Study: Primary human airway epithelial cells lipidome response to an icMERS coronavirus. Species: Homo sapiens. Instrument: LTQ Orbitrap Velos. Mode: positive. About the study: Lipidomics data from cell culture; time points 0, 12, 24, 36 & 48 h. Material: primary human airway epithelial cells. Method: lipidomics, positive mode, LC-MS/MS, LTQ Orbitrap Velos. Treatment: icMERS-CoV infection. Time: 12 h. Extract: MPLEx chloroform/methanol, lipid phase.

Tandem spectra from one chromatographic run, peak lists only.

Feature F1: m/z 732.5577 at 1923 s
715.6263 12
714.5331 12
672.6589 3
648.2108 3
647.2670 2
184.8978 4
184.0197 100

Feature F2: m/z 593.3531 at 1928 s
585.1873 100
577.2877 27
576.4977 25
575.4330 100
535.4513 28
533.2996 23
531.6686 18
517.1485 22
473.3059 26
463.3663 19
455.3945 41
441.4423 24
353.2314 24
263.1264 77

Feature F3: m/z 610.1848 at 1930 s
401.9849 20
356.0707 84
355.0702 59
311.2948 100
300.0630 32
299.0620 38
286.0100 61
285.0099 81
281.0513 20
240.0957 20
239.0950 31
222.0848 21
221.0845 42
149.0450 54

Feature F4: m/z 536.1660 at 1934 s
415.0368 44
359.0287 15
344.9766 20
341.0180 6
326.9653 4
299.0620 100
281.0513 47
239.0951 6
223.0637 9
221.0843 8
167.0557 18
149.0450 46
117.0699 4
105.0700 5

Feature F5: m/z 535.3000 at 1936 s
518.3716 5
517.3277 26
477.4319 5
475.4251 7
415.3009 100
413.1732 17
399.3495 7
337.1625 11
311.1609 10
297.1290 12
207.0730 15
193.0378 9
167.0749 5
131.0942 6

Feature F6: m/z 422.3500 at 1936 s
422.3553 94
404.3445 15
302.2959 10
301.2934 11
300.2887 3
284.2841 6
283.2838 7
282.2791 4
166.1134 28
165.1105 95
164.1070 100
106.0732 5
105.0698 8

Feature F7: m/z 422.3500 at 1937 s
405.3067 5
404.4179 48
403.4087 13
362.4417 3
302.3203 22
301.3355 21
284.3381 4
282.3161 2
166.1471 31
165.0912 84
164.1030 100
146.1514 2
106.0804 6

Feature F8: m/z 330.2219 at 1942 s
313.2635 45
312.3091 100
295.1778 14
285.0848 13
270.3012 18
267.2341 8
256.2238 8
255.3130 6
254.1177 13
253.0483 9
251.0620 13
210.1301 43
209.1216 24
136.1591 7

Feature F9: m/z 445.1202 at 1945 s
429.9067 2
429.0958 100
427.3627 25
426.4442 7
387.4028 6
385.2988 5
367.1382 4
341.1264 5
328.3718 4
325.2827 6
312.2866 3
311.3619 12
307.3341 2

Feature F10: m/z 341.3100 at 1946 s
341.3089 37
324.2212 6
323.2719 100
305.2157 9
299.2816 7
285.3145 19
281.1974 10
267.2537 74
249.2892 10
228.2788 4
209.0972 4
153.1389 4
123.1169 6
97.1314 4

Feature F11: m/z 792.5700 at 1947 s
775.5591 4
774.6078 10
749.2906 3
734.7637 6
733.7709 4
732.7129 3
729.5675 3
707.4944 2
705.4597 3
694.8944 3
608.4785 2
607.6505 100
606.7118 24
605.7165 11

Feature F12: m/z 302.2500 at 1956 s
285.9419 8
285.1545 40
284.2528 100
267.2182 4
266.2679 12
259.9037 3
257.2125 5
242.1760 6
240.2396 3
227.0553 2
225.2173 6

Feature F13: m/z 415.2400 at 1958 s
398.4169 35
397.2749 100
379.4334 13
369.4539 10
357.3643 12
355.3411 13
337.3195 14
327.2306 11
311.2705 14
297.2878 47
295.1184 12
207.1056 15
193.1157 86
131.1643 20

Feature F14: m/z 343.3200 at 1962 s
326.2462 26
325.1918 100
307.2707 16
297.2604 14
283.1709 16
255.2303 16
251.2014 13
243.1073 17
240.2281 15
239.1386 12
231.1644 14
223.1761 19
111.1229 18
93.0736 14

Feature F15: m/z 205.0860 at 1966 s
203.1808 6
187.1492 68
177.1412 7
163.9429 20
163.0974 17
149.1844 100
147.0291 45
145.1702 20
121.1558 12

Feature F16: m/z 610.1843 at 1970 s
418.9958 20
415.0366 9
400.9851 24
355.0702 100
344.9765 15
299.0620 51
285.0099 97
281.0512 24
266.9988 8
239.0950 34
225.0431 7
221.0844 47
167.0556 19
149.0450 43

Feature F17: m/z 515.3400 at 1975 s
515.3372 13
497.3166 5
492.3703 3
459.2659 100
457.4363 3
441.2553 31
403.2031 19
387.2982 3
385.1902 4
350.1396 3
347.1421 5
342.2298 3
182.8312 3
117.0698 4

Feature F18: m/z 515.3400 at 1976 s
498.4440 16
497.4651 43
496.8346 5
471.5413 5
459.3691 100
457.4591 8
455.3838 10
441.3245 31
430.2038 4
383.4245 5
379.3424 3
367.2619 3
321.3204 4
271.2333 3

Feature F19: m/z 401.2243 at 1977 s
401.2241 100
383.3309 7
365.3205 1
345.1615 23
312.2973 2
311.2946 9
289.0994 1
193.1011 1
175.1114 1
123.1170 1
109.1012 1
105.0700 1
105.0338 1
95.0857 1

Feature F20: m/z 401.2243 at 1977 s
384.2650 8
383.3035 100
365.3761 12
355.4021 7
346.1769 4
345.1816 77
323.2248 4
312.3302 6
311.3673 21
301.2749 6
300.2078 5
257.2854 4
239.2391 5
193.0961 6

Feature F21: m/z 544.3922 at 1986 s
528.2950 14
527.3140 100
526.3251 79
510.2421 13
509.4590 27
508.4712 12
486.3953 25
485.2792 18
484.0414 23
458.6986 15
457.4076 18
413.4293 15
355.4216 13
232.1443 14

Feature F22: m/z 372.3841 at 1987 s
356.1239 80
355.3349 50
354.3864 100
337.3263 6
312.3600 7
300.3132 93
296.3669 73
295.2470 8
283.3332 13
282.2336 6
260.2018 8
259.2675 11
130.0791 6
116.0501 68

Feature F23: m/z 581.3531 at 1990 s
565.3663 22
564.4776 40
563.4321 100
562.6603 31
545.5105 20
537.2677 14
526.3589 18
525.3917 43
523.4789 27
521.5425 28
520.5521 29
519.4316 14
461.3550 15
298.3271 90

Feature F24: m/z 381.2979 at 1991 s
364.4501 4
363.3088 100
345.3843 12
337.2133 6
335.3822 8
323.2123 6
321.1744 11
307.2617 4
293.1672 6
247.2805 4
219.2412 4
209.0948 4
137.1054 4
123.1059 8

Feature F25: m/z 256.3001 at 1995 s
256.2962 100
240.0359 3
239.1712 54
226.2796 4
225.2585 2
220.2632 12
214.1501 8
211.1224 2
202.2380 2
196.2415 10
186.1927 3
184.9097 2
162.1087 2
157.1091 3

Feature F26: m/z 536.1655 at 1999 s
415.0368 42
359.0288 15
344.9763 19
341.0180 7
326.9659 4
299.0620 100
284.2668 6
283.2638 4
281.0514 50
239.0951 7
223.0636 9
221.0845 8
167.0555 18
149.0450 46

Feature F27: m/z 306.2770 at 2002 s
306.2766 100
288.1954 2
288.1598 1
250.0626 5
243.1224 1
129.0454 1
125.8875 1
109.1010 1
92.0306 1

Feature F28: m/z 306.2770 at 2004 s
303.3524 8
296.9704 18
289.2668 100
288.2646 85
271.1583 8
264.7633 27
262.8604 8
260.2284 10
259.1215 9
252.0397 11
250.1684 16
246.3047 11
141.1125 9
128.1697 9

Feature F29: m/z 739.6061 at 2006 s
722.4180 17
721.6266 55
703.7255 100
696.5261 8
681.6042 26
680.6909 15
679.6008 16
663.4644 10
654.4744 7
641.7021 43
631.3837 7
609.3348 11
457.2855 15
455.1825 24

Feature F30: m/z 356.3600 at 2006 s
338.3420 100
310.3125 8
295.2998 75
287.0067 29
286.0103 54
285.0098 25
282.3092 4
268.9954 5
210.8137 4
166.0581 4
142.9968 4
106.8944 5
103.0753 5
100.1119 4

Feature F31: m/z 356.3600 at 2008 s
340.1479 6
339.2319 32
338.3713 100
328.3353 3
321.3847 4
320.3026 4
312.2891 2
311.2487 2
297.3725 5
296.2735 9
282.2752 4
269.1582 4
268.0794 9
267.3060 5

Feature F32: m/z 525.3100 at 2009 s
508.2315 11
507.4043 28
465.3591 8
403.3224 100
402.2577 53
401.2359 18
327.2000 26
326.2765 30
325.2766 16
310.2721 9
222.1935 8
194.1431 8
118.0089 8
117.0145 10

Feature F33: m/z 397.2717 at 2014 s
380.3377 14
379.2754 100
378.3687 21
361.3514 19
351.3993 31
341.3780 16
339.2329 20
338.2029 27
337.2403 21
323.2921 23
309.3224 9
267.2532 9
140.1823 9
109.1341 8

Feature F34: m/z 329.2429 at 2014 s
312.2398 12
311.2378 59
293.3021 5
283.1609 7
269.2257 10
255.1912 9
253.0114 30
251.1449 20
209.0662 100
207.0845 10
197.1131 8
189.1855 4
175.0466 4
131.1154 6

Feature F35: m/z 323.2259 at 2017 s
306.2225 9
305.2917 100
287.2957 9
281.2070 8
279.2496 8
265.3282 6
263.2494 14
245.2664 13
237.2500 5
235.2804 9
219.0561 6
169.1970 6
168.2123 8
125.0688 7

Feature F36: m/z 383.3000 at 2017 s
383.3007 100
365.3199 6
355.3769 7
354.3734 6
341.2366 6
325.3446 1
323.2250 6
247.2415 2
201.0423 1
156.0531 1
147.9423 1
109.1012 2

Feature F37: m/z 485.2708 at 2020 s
468.4139 32
467.3394 100
466.4109 31
449.3692 9
443.3134 17
441.3836 10
429.3552 12
428.4431 9
427.3552 23
425.4014 17
424.7596 11
410.3031 8
381.2408 11
373.2333 13

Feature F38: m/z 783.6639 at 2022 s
729.6839 4
724.4964 21
600.5048 69
599.5002 11
578.5224 45
322.6879 4
249.9846 4
216.7920 4
207.9991 6
184.0735 48
147.9852 6
146.9818 100

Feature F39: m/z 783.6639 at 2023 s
766.5802 4
765.5604 11
725.6276 8
724.6667 100
723.7166 12
600.6525 12
599.6306 2
499.0939 4

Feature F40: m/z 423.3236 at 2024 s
406.2954 3
405.3840 42
404.7363 3
387.4138 6
382.2819 100
377.3156 3
367.3143 2
365.3842 3
363.2768 5
349.3262 3
309.3862 2
281.1993 2

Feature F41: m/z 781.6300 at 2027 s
722.4803 55
715.4274 17
689.4264 11
598.4894 100
597.4767 11
576.5075 30
467.1777 24
449.1651 9
425.1663 12
423.1516 23
409.1765 9
262.0507 9
184.0733 79
146.9817 80

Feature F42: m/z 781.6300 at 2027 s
764.6635 17
763.5736 31
746.5833 7
745.6654 19
723.6191 100
722.5992 96
721.6328 17
716.6522 7
715.6237 9
683.6526 8
599.6148 15
598.6506 17
497.3427 9
467.3922 7

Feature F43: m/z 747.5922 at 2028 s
747.5924 100
481.3316 2
480.3366 1
465.2364 1
463.2201 3
407.2950 3
406.2978 1
185.0772 2
184.0736 18
124.9377 1

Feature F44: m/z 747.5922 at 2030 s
730.6195 16
729.5084 33
687.5200 12
649.6390 20
629.7316 12
606.7609 37
481.5082 31
464.3461 15
463.4138 52
408.3658 17
407.3630 100
185.0342 12
184.0413 39

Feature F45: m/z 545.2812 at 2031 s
529.4559 100
528.4499 51
527.5649 14
511.4915 6
510.6732 5
488.4854 7
487.4097 8
459.2646 13
427.3832 6

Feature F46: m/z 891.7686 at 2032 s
874.5870 10
873.5785 28
833.9847 4
832.8489 7
831.8118 5
817.5999 4
805.6368 11
804.7102 14
706.7186 4
608.4276 6
607.6318 100
606.5946 6
583.3879 4
491.3147 13

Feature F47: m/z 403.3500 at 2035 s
385.3729 46
384.3633 100
367.3733 27
366.3686 58
365.3581 4
356.3860 4
342.3576 4
272.2364 4
258.2967 3
254.1825 3
248.2164 3
230.2589 3
176.0690 4
175.1366 3

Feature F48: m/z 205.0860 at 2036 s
201.1238 7
200.0618 5
188.0109 5
187.2285 75
170.0939 7
163.1623 100
161.1772 13
160.0615 4
149.1813 83
145.1524 15
142.0453 8

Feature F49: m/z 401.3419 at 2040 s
383.4171 100
365.3904 59
355.3952 7
341.3880 3
285.3154 3
275.3378 3
271.2626 6
257.2083 5
253.2402 6
247.2457 3
219.2551 3
215.1402 4
175.1965 7
163.1744 3

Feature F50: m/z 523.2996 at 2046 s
505.3218 11
445.3073 3
401.2686 100
325.2307 48
309.3023 8
297.2111 3
221.1545 11
193.1077 9
117.0730 11

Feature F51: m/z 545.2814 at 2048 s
528.3120 32
527.4014 100
526.6265 33
510.4113 10
509.4968 15
487.2746 9
485.3745 19
471.3358 9
439.4297 6
425.3632 7
413.3882 5
349.2963 7
323.2354 7
142.9509 6

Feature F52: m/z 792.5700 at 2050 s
645.2350 7
640.4447 6
625.8681 7
607.5598 11
563.9119 6
552.8652 7
477.5688 6
281.9518 7
273.2991 5
184.0733 100
146.9823 17

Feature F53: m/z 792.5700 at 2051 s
775.4552 3
774.6113 12
748.7993 3
733.6836 8
694.8274 2
651.6603 4
608.3907 3
607.6603 100
606.7177 19
605.6984 14
508.3119 3

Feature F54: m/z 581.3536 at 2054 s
565.3207 5
564.4789 15
563.5046 100
562.5233 17
545.3875 11
539.3389 4
537.3905 6
525.3442 14
524.6452 5
523.4537 11
522.6601 4
521.3799 10
505.3562 5
297.1170 4

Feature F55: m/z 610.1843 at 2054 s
418.9954 8
415.0366 10
400.9847 10
355.0700 100
344.9761 5
342.2396 6
324.2292 6
299.0619 23
285.0098 27
281.0514 12
239.0950 18
221.0844 23
167.0554 6
149.0449 16

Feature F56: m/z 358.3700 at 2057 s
341.2709 74
340.2471 100
331.0204 5
323.2544 12
322.2443 8
316.3296 6
314.3494 13
313.2737 10
302.2973 10
300.3278 7
298.2843 11
284.0875 5
283.2476 5
228.1189 6

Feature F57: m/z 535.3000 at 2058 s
517.4643 69
516.7810 9
477.3098 14
457.4255 12
415.2985 100
414.6600 9
413.2731 73
337.1962 26
311.2700 30
309.1750 9
297.2547 9
233.1799 11
207.0880 44
205.1272 12

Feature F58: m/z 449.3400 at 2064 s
433.2488 13
432.2705 23
431.3742 100
430.6752 6
405.3682 8
403.3226 9
393.1939 40
391.4067 25
389.3442 23
375.3387 7
373.2600 6
345.3255 9
255.1495 9
181.0051 13

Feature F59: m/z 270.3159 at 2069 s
270.3189 100
260.8177 4
253.2268 33
252.2481 50
235.2560 9
234.2923 10
228.2335 4
210.2098 7
208.2191 3
199.0855 3
151.1914 3
137.0884 3
99.1224 6
71.0985 15

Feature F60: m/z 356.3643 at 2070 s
340.3885 7
339.3499 39
338.3555 100
320.2491 6
311.3208 8
310.3347 7
300.3307 6
297.3419 7
296.3494 17
283.2713 6
271.2218 4
269.2095 9
268.1952 13
225.2019 4

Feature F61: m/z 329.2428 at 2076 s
312.3818 14
311.2961 51
299.3045 9
283.2465 5
268.3124 8
255.1811 12
253.0837 20
251.1106 20
209.0777 100
207.1772 11
197.1339 8
187.2406 5
183.0838 8
123.1120 5

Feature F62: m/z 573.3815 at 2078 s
556.6070 22
555.5685 100
554.7642 14
538.3258 9
537.2249 10
528.8538 7
515.5384 20
514.5147 9
513.5290 17
497.3941 8
488.3862 11
485.4764 12
475.2709 8
453.4247 10

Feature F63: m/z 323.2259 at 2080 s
306.3134 7
305.3087 100
281.3098 8
277.3052 9
265.2714 7
263.1795 9
245.1429 15
239.0781 7
235.2121 10
225.2766 8
224.2445 9
179.1446 12
123.1647 7
109.1104 8

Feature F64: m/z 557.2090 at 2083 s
540.3384 100
539.6260 76
538.4289 14
521.6197 3
499.3938 4
497.4351 8
472.3971 5
446.4203 4
383.2380 4
372.3641 6
371.3502 5
340.1341 14
299.3580 7
183.2140 12

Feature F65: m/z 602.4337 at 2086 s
593.9633 24
585.4755 100
584.2831 56
567.4063 13
566.1653 8
557.6471 12
555.2931 10
544.3497 22
543.5411 15
542.4387 19
539.0292 10
515.3548 65
504.5785 8
299.2380 29

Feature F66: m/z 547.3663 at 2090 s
539.7222 11
531.5517 36
530.5025 100
529.5331 13
513.6522 15
490.5291 21
489.3435 9
488.4512 15
485.2151 14
463.3552 12
445.3859 6
432.3331 8
323.2438 5
315.1187 6

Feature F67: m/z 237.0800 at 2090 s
237.0835 11
195.0363 100
152.9892 3
134.9787 8
116.9682 51
105.0337 2

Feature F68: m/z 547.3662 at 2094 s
538.4863 6
530.5395 100
529.4636 84
528.4913 8
512.2806 6
511.1603 8
503.2907 9
501.5469 7
489.4275 19
488.1704 12
487.3040 20
485.3640 10
473.4359 8
427.3334 6

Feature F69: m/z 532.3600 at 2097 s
515.3808 15
514.4667 20
497.2777 4
496.4110 3
476.4442 6
475.4671 4
474.4455 3
472.0095 3
447.2972 5
391.2977 3
355.3860 2
234.1304 9
233.0371 7
232.1099 100

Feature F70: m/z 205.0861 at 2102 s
187.1487 49
163.1113 100
159.0814 42
149.1325 66
135.1170 79
98.8587 39

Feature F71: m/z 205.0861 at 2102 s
201.0540 5
188.0983 41
187.1349 100
177.1798 29
164.1369 33
161.1137 11
159.1066 4
149.1023 86
146.9690 20
146.1653 4
145.1911 8
144.0908 25
135.1752 16
123.1253 4

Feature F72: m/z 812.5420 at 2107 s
795.5645 5
794.5178 6
754.7131 5
753.6282 6
752.3995 4
727.7614 5
725.5746 100
714.6564 44
645.7590 8
627.6196 52
605.6465 91
454.3337 6
207.9280 72
184.0463 7

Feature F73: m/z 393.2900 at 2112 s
376.2621 11
375.2996 63
335.3160 32
333.1936 14
281.2098 100
280.1477 64
279.1364 20
263.1612 14
262.1397 17
167.0404 13
150.9872 37
149.9838 59
148.9838 61
113.1027 25

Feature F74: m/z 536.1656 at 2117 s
503.1064 3
415.0366 42
359.0288 16
344.9764 19
341.0180 7
299.0619 100
281.0513 49
239.0950 6
225.0430 3
223.0637 9
221.0843 8
167.0555 17
149.0449 44
117.0699 4

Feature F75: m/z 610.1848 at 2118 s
489.0558 2
418.9956 8
415.0365 10
400.9849 9
355.0700 100
344.9762 5
299.0619 21
285.0098 27
281.0513 10
239.0950 17
225.0426 3
221.0843 24
167.0556 6
149.0450 15

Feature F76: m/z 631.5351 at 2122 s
614.5791 3
613.4357 7
573.5065 2
571.4055 3
520.3923 3
519.4797 100
518.5164 10
502.5991 4
477.4458 4
476.4166 20
390.3870 3
364.3621 4
347.3648 2
273.2991 2

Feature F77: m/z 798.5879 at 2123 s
781.5970 10
780.6328 65
755.6300 23
745.9449 10
739.6487 100
738.5807 21
722.9030 11
711.6255 9
700.8472 10
657.6451 26
591.7075 19
515.3656 8
208.0268 18
184.1157 9

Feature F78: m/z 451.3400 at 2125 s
442.9932 12
434.3186 17
433.3998 100
415.2837 15
410.3492 6
393.4014 14
392.3429 19
391.2937 31
377.2802 7
365.8202 4
363.2102 4
337.3900 4
207.2185 5
179.1760 5

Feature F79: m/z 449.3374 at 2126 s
433.2972 9
432.2549 18
431.3651 100
415.1315 10
389.4148 45
375.4009 13
361.3743 12
333.3413 14
319.0949 14
290.2739 13
261.1132 11
245.2718 8
167.0986 8
165.1474 16

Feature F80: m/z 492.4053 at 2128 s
483.3881 10
475.3358 56
474.4036 100
462.0899 5
457.4127 10
449.1959 5
447.4519 7
439.3058 8
434.2247 16
433.2624 6
432.3028 17
419.3465 6
418.3953 7
373.2335 7

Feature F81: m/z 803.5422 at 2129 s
786.6439 7
785.6350 10
767.7155 4
744.7772 4
743.6307 4
709.5353 3
699.5085 3
618.7172 13
617.8949 4
604.8257 3
599.4972 4
414.3282 3
413.3208 100
184.1963 3

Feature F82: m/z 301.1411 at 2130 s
283.2560 100
273.2039 6
265.2787 10
264.3103 6
259.2549 15
241.1854 6
240.2929 22
224.1965 7
205.1478 5
197.1794 5
189.1395 6
171.1001 8
147.1691 5
107.1159 6

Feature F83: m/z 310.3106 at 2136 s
293.3233 41
292.2383 29
275.3052 20
268.3383 30
264.3147 8
240.2298 100
231.2086 5
226.1746 51
212.2184 52
198.1907 52
184.1825 22
170.1128 17
111.1392 17
72.0901 11

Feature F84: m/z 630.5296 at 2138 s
613.4791 3
612.4804 3
558.4911 2
519.4804 2
518.4586 100
501.4693 2
476.4709 11
475.4725 7

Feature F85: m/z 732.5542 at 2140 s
715.7452 19
714.9183 10
714.1200 5
674.6702 3
673.5685 4
672.4608 3
669.3594 2
648.3597 4
647.3131 6
591.6260 2
563.4069 2
547.4718 5
185.0428 3
184.0060 100

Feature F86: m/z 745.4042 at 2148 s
727.5171 18
625.5251 52
623.5194 100
604.7783 46
521.4901 17
505.3932 17
503.3427 94
417.2865 16
401.2547 35
399.3336 65
313.1498 45
297.1981 19
295.2088 25
193.0987 42

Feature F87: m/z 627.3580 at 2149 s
610.4287 30
609.4940 100
595.4553 16
591.4235 11
583.4744 15
569.5060 29
567.4489 44
565.3488 23
548.3953 11
542.2173 22
517.4664 11
445.3672 12
441.2473 15
221.1885 12

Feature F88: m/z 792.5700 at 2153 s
775.6433 4
774.7538 14
747.5164 5
733.7341 3
707.4934 4
705.6512 4
699.2214 3
694.8119 3
651.8273 2
608.4114 3
607.7615 100
606.7175 22
605.7720 15
544.3699 3

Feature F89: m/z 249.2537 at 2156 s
232.1751 2
231.2852 11
132.1217 100
118.1397 31

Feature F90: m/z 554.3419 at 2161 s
537.3906 17
536.4033 20
519.3134 57
496.4791 5
494.4582 3
441.2997 8
415.3783 3
325.2881 11
311.2848 10
235.1620 7
221.0912 26
207.0683 100
129.1011 6
117.1043 5

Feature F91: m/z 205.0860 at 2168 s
191.9523 49
188.1641 71
187.9265 59
187.1126 76
177.0928 76
172.8439 51
163.1106 59
162.9289 100
159.1184 81
149.1332 100
125.1223 56
121.1012 98
113.9921 45
98.0589 50
